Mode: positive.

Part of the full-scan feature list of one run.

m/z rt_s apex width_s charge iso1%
895.625 201 5.1e3 2 - -
199.190 201 4.6e3 2 - -
746.685 201 3.9e3 2 - -
240.150 201 1.8e4 2 1 15
536.280 201 1.3e4 2 2 61
940.291 201 1.0e4 4 - -
243.088 201 5.3e3 2 - -
832.793 201 4.0e3 2 - -
940.182 201 1.6e4 5 - -
940.400 201 6.3e3 5 - -
738.143 201 4.6e3 3 - -
737.890 201 4.0e3 3 2 125
594.546 202 6.3e3 2 2 41
594.294 202 4.5e3 3 2 106
942.390 202 7.2e3 2 1 43
830.658 203 8.9e3 3 - -
819.434 203 4.9e3 3 2 142
830.355 204 1.3e4 3 - -
656.155 204 8.9e3 2 - -
922.505 204 8.8e3 3 - -
922.617 204 8.7e3 4 - -
655.955 204 8.7e3 2 - -
819.691 204 7.5e3 2 - -
922.840 204 5.8e3 3 - -
819.444 204 4.7e3 3 2 149
655.755 204 4.5e3 2 - -
932.998 204 1.6e4 5 - -
933.174 204 1.3e4 4 - -
991.559 204 8.6e3 3 - -
922.390 204 6.2e3 2 3 119
692.132 204 4.1e3 4 - -
881.387 204 6.6e3 3 - -
991.313 205 1.9e4 3 - -
655.343 205 1.4e4 2 1 62
388.082 205 1.4e4 2 - -
391.146 205 6.7e3 3 - -
933.295 205 6.7e3 3 - -
881.509 205 5.0e3 3 - -
268.087 205 5.0e3 2 - -
388.193 205 1.9e4 2 2 40
654.340 205 4.8e3 3 - -
804.985 206 4.0e3 3 - -
203.063 206 1.3e4 3 1 15
805.390 206 9.3e3 2 - -
805.181 206 7.9e3 2 - -
805.587 206 6.5e3 2 - -
257.975 206 4.0e3 1 - -
406.048 206 5.3e3 2 - -
842.595 206 4.1e3 2 - -
202.014 206 4.1e3 57 - -
881.223 207 6.8e3 3 - -
637.865 207 4.8e3 2 - -
126.994 207 4.1e3 4 - -
273.955 207 4.4e3 4 - -
638.011 207 7.1e3 2 3 102
257.979 207 3.9e3 4 - -
724.857 208 4.5e3 1 - -
272.936 208 7.6e3 6 - -
573.278 208 6.8e3 3 2 55
395.170 208 5.8e3 2 - -
648.744 208 5.2e3 2 - -
592.255 208 5.0e3 2 2 59
648.538 208 4.8e3 1 - -
775.997 208 4.0e3 3 - -
775.428 209 2.5e4 3 - -
834.997 209 2.0e4 4 - -
723.865 209 1.9e4 4 - -
775.572 209 1.8e4 3 - -
835.151 209 1.6e4 3 - -
775.713 209 1.2e4 3 - -
835.303 209 9.2e3 3 - -
678.689 209 7.9e3 4 - -
237.002 209 5.0e3 3 - -
986.814 209 4.9e3 3 - -
304.248 209 8.7e3 2 - -
229.139 209 7.8e3 3 - -
775.856 209 4.8e3 2 - -
359.105 209 6.8e3 2 - -
284.054 209 5.8e3 3 - -
262.073 210 6.3e3 3 - -
687.711 210 4.6e3 3 3 69
331.208 210 7.7e3 4 - -
98.984 211 4.6e3 2 - -
316.054 211 1.8e4 1 - -
188.920 211 1.3e4 1 - -
318.879 211 1.1e4 1 - -
231.908 211 8.4e3 28 - -
273.955 211 7.2e3 10 - -
280.094 211 5.4e3 1 - -
126.990 211 4.4e3 21 - -
690.047 212 5.9e3 3 - -
835.227 212 4.9e3 2 - -
257.975 212 4.3e3 4 - -
763.429 212 7.5e3 2 2 104
622.724 212 4.6e3 2 - -
622.920 212 7.0e3 2 - -
623.124 212 6.8e3 2 - -
193.131 212 5.2e3 2 - -
551.790 213 5.0e3 2 - -
712.047 213 2.1e4 2 3 159
678.575 214 2.3e4 2 - -
678.773 214 2.3e4 2 - -
848.214 214 1.9e4 2 - -
847.962 214 1.9e4 2 2 72
678.972 214 1.6e4 2 - -
678.372 214 1.2e4 2 - -
847.713 214 1.1e4 2 1 56
679.173 214 8.7e3 2 - -
686.162 214 7.3e3 2 - -
686.368 214 6.2e3 3 - -
689.878 214 5.9e3 4 2 66
272.936 214 7.4e3 5 - -
648.769 214 7.0e3 2 - -
857.443 214 5.0e3 2 - -
779.401 214 1.7e4 2 3 118
594.540 214 8.1e3 2 2 37
594.793 214 5.3e3 2 - -
792.050 214 4.4e3 2 3 112
733.826 216 9.1e3 2 2 86
489.556 216 9.0e3 2 3 82
471.581 216 7.7e3 2 3 97
717.858 216 7.1e3 2 2 88
736.837 216 6.2e3 2 2 72
613.842 216 1.7e4 2 - -
725.843 216 1.2e4 2 2 79
614.341 216 5.9e3 2 - -
236.168 216 5.3e3 5 - -
716.373 216 4.7e3 2 - -
825.444 216 4.6e3 3 - -
149.060 217 1.3e4 3 - -
861.424 218 9.7e3 2 3 126
656.059 218 5.8e3 3 2 47
655.809 218 4.7e3 3 2 109
525.052 218 4.5e3 2 - -
525.250 218 4.2e3 2 - -
646.325 218 2.4e4 2 2 111
312.152 218 5.0e3 3 - -
524.854 218 4.2e3 2 - -
736.148 218 6.6e3 2 - -
736.648 219 1.0e4 2 - -
272.933 219 7.9e3 8 - -
456.186 219 4.6e3 2 - -
736.399 219 9.9e3 3 2 60
279.092 219 8.2e3 18 - -
404.224 219 7.1e3 2 - -
788.931 219 5.8e3 2 2 54
789.180 219 5.5e3 2 - -
703.572 219 6.4e3 15 - -
272.936 220 8.2e3 8 - -
257.979 220 4.7e3 9 - -
371.265 220 4.0e3 23 - -
737.402 221 2.8e4 2 - -
884.881 221 2.1e4 2 - -
737.235 221 2.0e4 2 3 113
884.479 221 1.9e4 2 1 20
737.735 221 1.4e4 2 - -
885.084 221 1.4e4 2 - -
884.276 221 8.0e3 2 - -
885.282 221 7.8e3 2 - -
743.721 221 6.7e3 1 - -
711.399 221 6.3e3 2 2 82
743.561 221 5.9e3 2 3 90
892.271 221 5.4e3 2 - -
892.463 221 4.0e3 3 - -
884.679 221 2.4e4 2 1 8
737.066 221 9.0e3 3 1 46
342.080 221 5.3e3 2 - -
744.058 221 4.2e3 3 - -
736.704 221 4.9e3 2 - -
218.151 222 4.5e3 8 - -
589.302 222 3.3e4 2 1 31
404.221 223 4.8e3 3 - -
857.458 223 4.6e3 1 - -
61.008 223 4.5e3 28 - -
315.137 224 1.4e4 2 2 37
296.163 224 1.2e4 2 2 32
343.166 224 1.2e4 3 1 22
591.565 224 7.5e3 1 - -
814.837 224 6.0e3 3 - -
629.262 224 4.7e3 3 - -
324.143 224 6.9e3 2 - -
815.036 224 4.2e3 2 - -
732.554 224 4.1e3 12 - -
337.229 225 8.3e3 2 - -
273.955 225 4.0e3 3 - -
885.075 225 4.1e3 1 - -
326.086 225 1.4e4 2 1 19
837.449 226 6.5e3 2 - -
236.999 226 5.1e3 71 - -
837.253 226 4.0e3 2 - -
837.654 226 4.0e3 2 - -
853.663 226 7.2e3 2 - -
893.250 226 6.1e3 6 - -
773.419 226 1.1e4 2 - -
921.488 226 8.4e3 3 - -
922.088 226 7.0e3 2 - -
788.921 226 6.8e3 2 2 53
658.629 226 6.3e3 3 - -
853.257 226 6.2e3 2 - -
658.494 226 6.1e3 3 - -
